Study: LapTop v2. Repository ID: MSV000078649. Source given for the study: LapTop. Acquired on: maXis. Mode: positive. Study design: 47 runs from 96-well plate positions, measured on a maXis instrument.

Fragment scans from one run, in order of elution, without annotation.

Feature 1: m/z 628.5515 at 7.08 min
mz 157.125 intensity 69
mz 215.175 intensity 48
mz 283.303 intensity 85
mz 315.202 intensity 57
mz 359.281 intensity 66
mz 369.266 intensity 53
mz 371.285 intensity 57
mz 389.296 intensity 80
mz 390.873 intensity 48
mz 421.402 intensity 53
mz 422.438 intensity 48
mz 425.379 intensity 53
mz 447.369 intensity 57
mz 476.186 intensity 49
mz 505.389 intensity 100
mz 505.426 intensity 68
mz 513.405 intensity 55
mz 597.470 intensity 48
mz 625.469 intensity 71
mz 625.510 intensity 72
mz 626.463 intensity 50
mz 626.524 intensity 48

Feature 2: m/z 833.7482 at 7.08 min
mz 125.128 intensity 57
mz 135.107 intensity 62
mz 163.145 intensity 58
mz 175.098 intensity 65
mz 241.207 intensity 61
mz 256.157 intensity 59
mz 313.316 intensity 88
mz 367.263 intensity 62
mz 371.279 intensity 57
mz 473.383 intensity 68
mz 487.413 intensity 59
mz 495.413 intensity 60
mz 551.380 intensity 96
mz 559.431 intensity 65
mz 573.568 intensity 61
mz 623.413 intensity 75
mz 659.553 intensity 62
mz 735.305 intensity 59
mz 770.541 intensity 60
mz 830.703 intensity 100
mz 831.608 intensity 70
mz 831.696 intensity 66

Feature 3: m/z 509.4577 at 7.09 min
mz 97.076 intensity 39
mz 109.116 intensity 45
mz 123.112 intensity 46
mz 133.115 intensity 50
mz 149.112 intensity 39
mz 167.139 intensity 41
mz 175.130 intensity 40
mz 177.151 intensity 41
mz 183.046 intensity 43
mz 187.088 intensity 44
mz 195.192 intensity 45
mz 197.106 intensity 100
mz 205.194 intensity 46
mz 313.326 intensity 41
mz 314.130 intensity 50
mz 349.711 intensity 42
mz 372.260 intensity 40
mz 389.302 intensity 45
mz 488.713 intensity 51
mz 491.204 intensity 53
mz 491.389 intensity 48
mz 507.467 intensity 59

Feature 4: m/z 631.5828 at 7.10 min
mz 121.124 intensity 36
mz 131.072 intensity 35
mz 133.115 intensity 35
mz 155.163 intensity 35
mz 164.135 intensity 62
mz 191.130 intensity 35
mz 315.182 intensity 39
mz 331.245 intensity 60
mz 333.218 intensity 76
mz 361.245 intensity 47
mz 371.290 intensity 44
mz 375.246 intensity 41
mz 376.247 intensity 40
mz 389.295 intensity 47
mz 447.351 intensity 100
mz 505.402 intensity 60
mz 508.445 intensity 37
mz 563.449 intensity 52
mz 583.627 intensity 35
mz 621.504 intensity 35
mz 628.471 intensity 50
mz 629.511 intensity 74

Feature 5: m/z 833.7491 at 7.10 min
mz 117.119 intensity 42
mz 125.118 intensity 47
mz 129.090 intensity 42
mz 136.022 intensity 45
mz 177.149 intensity 39
mz 183.138 intensity 40
mz 191.133 intensity 41
mz 217.221 intensity 55
mz 227.012 intensity 51
mz 343.036 intensity 43
mz 421.259 intensity 44
mz 452.337 intensity 40
mz 463.413 intensity 47
mz 489.383 intensity 47
mz 537.414 intensity 40
mz 551.377 intensity 54
mz 591.439 intensity 55
mz 621.497 intensity 53
mz 664.478 intensity 43
mz 759.592 intensity 41
mz 830.675 intensity 43
mz 831.647 intensity 100

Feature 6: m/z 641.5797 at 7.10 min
mz 149.087 intensity 15
mz 149.181 intensity 13
mz 153.117 intensity 16
mz 166.077 intensity 14
mz 190.155 intensity 15
mz 197.101 intensity 14
mz 203.248 intensity 14
mz 225.135 intensity 13
mz 229.157 intensity 14
mz 233.153 intensity 13
mz 277.147 intensity 13
mz 283.201 intensity 13
mz 338.371 intensity 14
mz 345.246 intensity 15
mz 352.220 intensity 14
mz 410.396 intensity 14
mz 437.390 intensity 25
mz 529.429 intensity 23
mz 606.482 intensity 94
mz 606.982 intensity 26
mz 638.515 intensity 30
mz 639.541 intensity 100

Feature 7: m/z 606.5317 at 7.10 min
mz 123.134 intensity 24
mz 165.110 intensity 23
mz 177.147 intensity 24
mz 201.178 intensity 24
mz 284.295 intensity 40
mz 307.223 intensity 23
mz 321.208 intensity 24
mz 323.182 intensity 42
mz 351.213 intensity 42
mz 375.341 intensity 24
mz 380.941 intensity 24
mz 409.324 intensity 36
mz 421.405 intensity 27
mz 421.945 intensity 26
mz 519.458 intensity 23
mz 522.450 intensity 28
mz 549.427 intensity 25
mz 565.354 intensity 25
mz 596.005 intensity 25
mz 603.394 intensity 30
mz 603.500 intensity 100
mz 604.506 intensity 67

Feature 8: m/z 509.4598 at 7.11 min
mz 99.057 intensity 19
mz 115.099 intensity 23
mz 121.099 intensity 22
mz 122.088 intensity 19
mz 139.056 intensity 20
mz 166.069 intensity 19
mz 175.131 intensity 18
mz 176.187 intensity 18
mz 177.136 intensity 24
mz 187.170 intensity 18
mz 197.109 intensity 100
mz 198.106 intensity 22
mz 219.198 intensity 19
mz 229.151 intensity 20
mz 271.138 intensity 20
mz 313.322 intensity 22
mz 322.382 intensity 18
mz 413.209 intensity 23
mz 435.898 intensity 18
mz 439.401 intensity 25
mz 491.435 intensity 18
mz 507.358 intensity 22

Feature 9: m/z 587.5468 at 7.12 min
mz 91.074 intensity 19
mz 139.129 intensity 20
mz 147.153 intensity 22
mz 155.110 intensity 19
mz 160.108 intensity 19
mz 188.131 intensity 21
mz 205.234 intensity 31
mz 219.019 intensity 20
mz 233.182 intensity 20
mz 244.124 intensity 22
mz 261.199 intensity 37
mz 331.241 intensity 23
mz 421.324 intensity 33
mz 421.361 intensity 21
mz 431.402 intensity 28
mz 506.960 intensity 23
mz 521.444 intensity 22
mz 529.433 intensity 20
mz 584.493 intensity 100
mz 585.000 intensity 94
mz 585.500 intensity 60
mz 585.993 intensity 32

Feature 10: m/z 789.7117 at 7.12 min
mz 183.151 intensity 43
mz 184.104 intensity 96
mz 202.939 intensity 46
mz 253.141 intensity 43
mz 419.326 intensity 41
mz 449.397 intensity 46
mz 459.369 intensity 48
mz 477.410 intensity 52
mz 489.455 intensity 42
mz 493.418 intensity 49
mz 499.391 intensity 41
mz 519.394 intensity 43
mz 537.408 intensity 66
mz 547.455 intensity 51
mz 557.456 intensity 42
mz 589.450 intensity 57
mz 675.624 intensity 47
mz 785.702 intensity 58
mz 786.198 intensity 100
mz 786.706 intensity 71
mz 787.206 intensity 58
mz 787.684 intensity 78

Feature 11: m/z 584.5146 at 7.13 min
mz 121.124 intensity 33
mz 167.136 intensity 31
mz 170.152 intensity 30
mz 182.125 intensity 33
mz 186.156 intensity 30
mz 207.259 intensity 28
mz 208.797 intensity 30
mz 209.161 intensity 36
mz 215.142 intensity 28
mz 230.222 intensity 29
mz 261.199 intensity 37
mz 287.224 intensity 32
mz 302.269 intensity 30
mz 307.093 intensity 29
mz 309.191 intensity 30
mz 317.234 intensity 51
mz 325.193 intensity 34
mz 421.341 intensity 95
mz 469.436 intensity 61
mz 552.573 intensity 35
mz 581.519 intensity 60
mz 582.513 intensity 100

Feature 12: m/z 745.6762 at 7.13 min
mz 101.857 intensity 43
mz 131.111 intensity 51
mz 139.103 intensity 100
mz 155.103 intensity 52
mz 181.064 intensity 43
mz 193.195 intensity 44
mz 277.159 intensity 44
mz 277.189 intensity 62
mz 368.322 intensity 54
mz 377.280 intensity 85
mz 401.296 intensity 94
mz 417.302 intensity 49
mz 433.348 intensity 48
mz 447.342 intensity 48
mz 449.293 intensity 53
mz 463.342 intensity 61
mz 465.355 intensity 48
mz 476.237 intensity 43
mz 503.438 intensity 52
mz 504.435 intensity 57
mz 605.517 intensity 45
mz 743.619 intensity 98

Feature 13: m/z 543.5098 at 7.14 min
mz 96.118 intensity 54
mz 154.178 intensity 44
mz 157.023 intensity 54
mz 163.193 intensity 55
mz 189.102 intensity 50
mz 193.215 intensity 57
mz 195.172 intensity 50
mz 197.035 intensity 44
mz 207.201 intensity 53
mz 249.184 intensity 47
mz 251.295 intensity 44
mz 282.216 intensity 45
mz 287.222 intensity 64
mz 321.341 intensity 51
mz 345.292 intensity 47
mz 347.359 intensity 44
mz 417.377 intensity 50
mz 479.691 intensity 45
mz 540.344 intensity 46
mz 540.494 intensity 81
mz 541.004 intensity 100
mz 541.498 intensity 66

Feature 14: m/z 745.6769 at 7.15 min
mz 111.075 intensity 45
mz 135.155 intensity 42
mz 139.112 intensity 45
mz 161.177 intensity 41
mz 176.158 intensity 44
mz 191.098 intensity 50
mz 219.160 intensity 46
mz 231.963 intensity 43
mz 233.133 intensity 46
mz 237.799 intensity 44
mz 289.986 intensity 50
mz 292.226 intensity 50
mz 388.379 intensity 41
mz 404.358 intensity 43
mz 417.418 intensity 42
mz 418.337 intensity 54
mz 419.352 intensity 61
mz 435.363 intensity 50
mz 591.506 intensity 43
mz 662.098 intensity 42
mz 742.705 intensity 53
mz 743.696 intensity 100

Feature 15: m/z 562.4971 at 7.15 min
mz 163.073 intensity 8
mz 167.095 intensity 10
mz 171.192 intensity 8
mz 209.135 intensity 8
mz 227.007 intensity 9
mz 233.180 intensity 11
mz 261.217 intensity 18
mz 262.137 intensity 9
mz 270.072 intensity 9
mz 283.243 intensity 18
mz 304.360 intensity 9
mz 350.365 intensity 12
mz 359.316 intensity 9
mz 399.371 intensity 9
mz 481.339 intensity 8
mz 493.479 intensity 14
mz 503.544 intensity 9
mz 543.669 intensity 8
mz 559.265 intensity 15
mz 559.567 intensity 100
mz 560.460 intensity 8
mz 560.572 intensity 98

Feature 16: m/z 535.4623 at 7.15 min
mz 107.116 intensity 75
mz 124.119 intensity 37
mz 147.155 intensity 37
mz 177.030 intensity 37
mz 181.145 intensity 33
mz 185.179 intensity 34
mz 197.177 intensity 36
mz 203.170 intensity 34
mz 205.139 intensity 35
mz 235.193 intensity 39
mz 249.196 intensity 40
mz 261.182 intensity 40
mz 277.207 intensity 34
mz 281.228 intensity 34
mz 284.120 intensity 32
mz 351.405 intensity 34
mz 359.372 intensity 39
mz 409.255 intensity 36
mz 475.449 intensity 36
mz 477.459 intensity 39
mz 532.504 intensity 52
mz 533.496 intensity 100

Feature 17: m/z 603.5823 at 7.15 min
mz 189.137 intensity 44
mz 191.885 intensity 38
mz 201.176 intensity 35
mz 228.202 intensity 100
mz 229.181 intensity 50
mz 246.213 intensity 70
mz 246.938 intensity 39
mz 256.198 intensity 55
mz 274.219 intensity 63
mz 293.234 intensity 66
mz 317.257 intensity 46
mz 366.333 intensity 60
mz 370.301 intensity 92
mz 373.310 intensity 34
mz 405.341 intensity 35
mz 430.338 intensity 76
mz 484.464 intensity 38
mz 517.554 intensity 35
mz 533.517 intensity 35
mz 543.546 intensity 37
mz 600.552 intensity 44
mz 601.564 intensity 47

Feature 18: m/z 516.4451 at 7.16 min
mz 121.097 intensity 32
mz 147.156 intensity 24
mz 157.144 intensity 25
mz 159.166 intensity 34
mz 174.139 intensity 28
mz 174.173 intensity 56
mz 175.160 intensity 88
mz 176.166 intensity 32
mz 202.176 intensity 62
mz 203.179 intensity 27
mz 220.195 intensity 25
mz 230.186 intensity 52
mz 248.196 intensity 80
mz 249.199 intensity 37
mz 266.213 intensity 41
mz 317.259 intensity 26
mz 344.273 intensity 44
mz 404.316 intensity 67
mz 405.320 intensity 37
mz 456.428 intensity 100
mz 513.503 intensity 22
mz 514.495 intensity 23

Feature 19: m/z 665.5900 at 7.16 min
mz 108.118 intensity 39
mz 135.153 intensity 30
mz 189.149 intensity 33
mz 217.259 intensity 31
mz 249.272 intensity 29
mz 279.219 intensity 30
mz 280.288 intensity 31
mz 283.338 intensity 38
mz 295.256 intensity 31
mz 304.242 intensity 29
mz 365.238 intensity 40
mz 373.322 intensity 29
mz 477.456 intensity 42
mz 478.475 intensity 52
mz 562.521 intensity 29
mz 607.594 intensity 35
mz 661.679 intensity 33
mz 662.624 intensity 91
mz 663.582 intensity 80
mz 663.627 intensity 87
mz 663.640 intensity 86
mz 663.660 intensity 100

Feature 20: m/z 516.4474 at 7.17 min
mz 119.072 intensity 15
mz 133.094 intensity 8
mz 157.134 intensity 11
mz 174.167 intensity 19
mz 175.151 intensity 27
mz 176.149 intensity 9
mz 190.164 intensity 9
mz 202.169 intensity 37
mz 203.179 intensity 10
mz 220.179 intensity 16
mz 230.171 intensity 12
mz 248.184 intensity 57
mz 249.190 intensity 24
mz 258.308 intensity 9
mz 344.262 intensity 30
mz 400.329 intensity 9
mz 404.296 intensity 30
mz 405.299 intensity 12
mz 456.413 intensity 35
mz 457.419 intensity 10
mz 513.460 intensity 15
mz 516.446 intensity 100

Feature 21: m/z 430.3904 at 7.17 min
mz 105.097 intensity 31
mz 107.108 intensity 19
mz 111.068 intensity 26
mz 120.121 intensity 15
mz 121.128 intensity 15
mz 131.114 intensity 15
mz 161.171 intensity 14
mz 171.161 intensity 19
mz 175.199 intensity 14
mz 185.174 intensity 29
mz 187.200 intensity 16
mz 191.139 intensity 17
mz 192.163 intensity 14
mz 202.221 intensity 17
mz 266.263 intensity 15
mz 318.234 intensity 36
mz 341.361 intensity 15
mz 393.438 intensity 26
mz 427.427 intensity 16
mz 427.456 intensity 23
mz 428.430 intensity 19
mz 430.389 intensity 100

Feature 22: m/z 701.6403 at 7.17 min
mz 164.147 intensity 7
mz 165.127 intensity 6
mz 215.176 intensity 4
mz 233.134 intensity 5
mz 249.201 intensity 8
mz 313.246 intensity 6
mz 331.269 intensity 5
mz 359.283 intensity 5
mz 379.285 intensity 5
mz 385.303 intensity 5
mz 401.320 intensity 20
mz 402.322 intensity 5
mz 403.329 intensity 6
mz 417.321 intensity 5
mz 419.319 intensity 5
mz 429.350 intensity 5
mz 447.381 intensity 6
mz 585.540 intensity 4
mz 698.644 intensity 6
mz 699.587 intensity 12
mz 699.636 intensity 7
mz 701.639 intensity 100

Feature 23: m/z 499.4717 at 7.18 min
mz 91.072 intensity 8
mz 97.085 intensity 6
mz 99.066 intensity 7
mz 119.100 intensity 7
mz 121.130 intensity 11
mz 122.128 intensity 7
mz 132.117 intensity 8
mz 157.200 intensity 9
mz 175.120 intensity 7
mz 184.954 intensity 7
mz 223.059 intensity 6
mz 229.216 intensity 7
mz 233.168 intensity 7
mz 271.195 intensity 8
mz 321.387 intensity 14
mz 327.066 intensity 7
mz 334.276 intensity 7
mz 379.261 intensity 9
mz 441.397 intensity 6
mz 453.397 intensity 7
mz 497.474 intensity 14
mz 499.472 intensity 100

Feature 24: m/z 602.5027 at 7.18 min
mz 145.139 intensity 13
mz 201.173 intensity 19
mz 211.162 intensity 11
mz 219.186 intensity 11
mz 228.188 intensity 29
mz 246.206 intensity 22
mz 261.206 intensity 19
mz 274.206 intensity 13
mz 292.219 intensity 24
mz 293.208 intensity 12
mz 317.240 intensity 13
mz 333.241 intensity 13
mz 413.400 intensity 11
mz 430.325 intensity 10
mz 469.460 intensity 12
mz 482.429 intensity 11
mz 482.464 intensity 12
mz 490.347 intensity 17
mz 542.464 intensity 21
mz 543.483 intensity 10
mz 599.544 intensity 13
mz 602.504 intensity 100

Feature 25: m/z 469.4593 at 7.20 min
mz 93.079 intensity 69
mz 109.077 intensity 59
mz 124.093 intensity 80
mz 145.127 intensity 73
mz 146.147 intensity 74
mz 149.115 intensity 61
mz 157.108 intensity 61
mz 161.159 intensity 62
mz 174.126 intensity 86
mz 191.870 intensity 73
mz 201.115 intensity 77
mz 211.176 intensity 64
mz 215.124 intensity 61
mz 227.144 intensity 62
mz 240.278 intensity 66
mz 273.201 intensity 64
mz 393.391 intensity 62
mz 401.430 intensity 61
mz 466.386 intensity 100
mz 466.898 intensity 59
mz 467.371 intensity 59
mz 467.405 intensity 74

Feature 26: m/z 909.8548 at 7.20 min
mz 107.101 intensity 47
mz 121.120 intensity 63
mz 135.136 intensity 66
mz 155.091 intensity 58
mz 264.250 intensity 53
mz 269.180 intensity 50
mz 433.307 intensity 59
mz 452.422 intensity 50
mz 465.357 intensity 48
mz 466.436 intensity 55
mz 483.424 intensity 82
mz 492.367 intensity 48
mz 509.427 intensity 62
mz 557.426 intensity 74
mz 578.517 intensity 77
mz 659.563 intensity 55
mz 684.679 intensity 48
mz 905.738 intensity 100
mz 906.726 intensity 52
mz 907.640 intensity 52
mz 907.719 intensity 60
mz 907.784 intensity 61

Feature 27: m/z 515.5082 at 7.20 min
mz 91.924 intensity 45
mz 119.028 intensity 50
mz 123.135 intensity 55
mz 124.091 intensity 45
mz 134.073 intensity 45
mz 149.160 intensity 53
mz 153.136 intensity 50
mz 167.126 intensity 49
mz 176.181 intensity 46
mz 202.152 intensity 74
mz 213.148 intensity 68
mz 219.168 intensity 50
mz 220.176 intensity 100
mz 225.845 intensity 58
mz 248.165 intensity 76
mz 249.173 intensity 45
mz 257.284 intensity 86
mz 261.256 intensity 43
mz 267.187 intensity 45
mz 435.375 intensity 45
mz 497.436 intensity 45
mz 513.430 intensity 96

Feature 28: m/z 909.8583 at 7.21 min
mz 95.101 intensity 61
mz 149.152 intensity 33
mz 184.103 intensity 38
mz 194.767 intensity 33
mz 213.146 intensity 34
mz 230.136 intensity 34
mz 261.173 intensity 34
mz 288.240 intensity 44
mz 313.233 intensity 40
mz 339.290 intensity 33
mz 346.223 intensity 38
mz 387.293 intensity 34
mz 407.273 intensity 36
mz 433.323 intensity 34
mz 479.376 intensity 51
mz 509.420 intensity 34
mz 535.445 intensity 40
mz 565.451 intensity 33
mz 613.514 intensity 47
mz 905.715 intensity 35
mz 907.711 intensity 100
mz 907.752 intensity 64

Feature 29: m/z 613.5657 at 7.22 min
mz 143.094 intensity 12
mz 151.137 intensity 10
mz 187.101 intensity 15
mz 187.180 intensity 13
mz 190.155 intensity 10
mz 251.132 intensity 20
mz 269.197 intensity 12
mz 313.345 intensity 10
mz 316.677 intensity 11
mz 317.220 intensity 100
mz 318.223 intensity 25
mz 319.231 intensity 33
mz 319.272 intensity 17
mz 331.225 intensity 16
mz 345.173 intensity 12
mz 395.390 intensity 11
mz 409.423 intensity 12
mz 428.416 intensity 12
mz 445.349 intensity 11
mz 503.395 intensity 11
mz 611.467 intensity 13
mz 611.505 intensity 20

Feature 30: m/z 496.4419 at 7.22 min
mz 139.099 intensity 37
mz 143.117 intensity 36
mz 193.109 intensity 32
mz 201.160 intensity 33
mz 205.160 intensity 37
mz 232.167 intensity 33
mz 239.176 intensity 39
mz 244.160 intensity 37
mz 313.008 intensity 39
mz 313.318 intensity 54
mz 327.174 intensity 42
mz 360.373 intensity 37
mz 364.708 intensity 35
mz 429.714 intensity 34
mz 435.305 intensity 35
mz 438.831 intensity 34
mz 457.398 intensity 41
mz 463.397 intensity 39
mz 466.377 intensity 54
mz 481.429 intensity 100
mz 492.063 intensity 39
mz 493.424 intensity 66
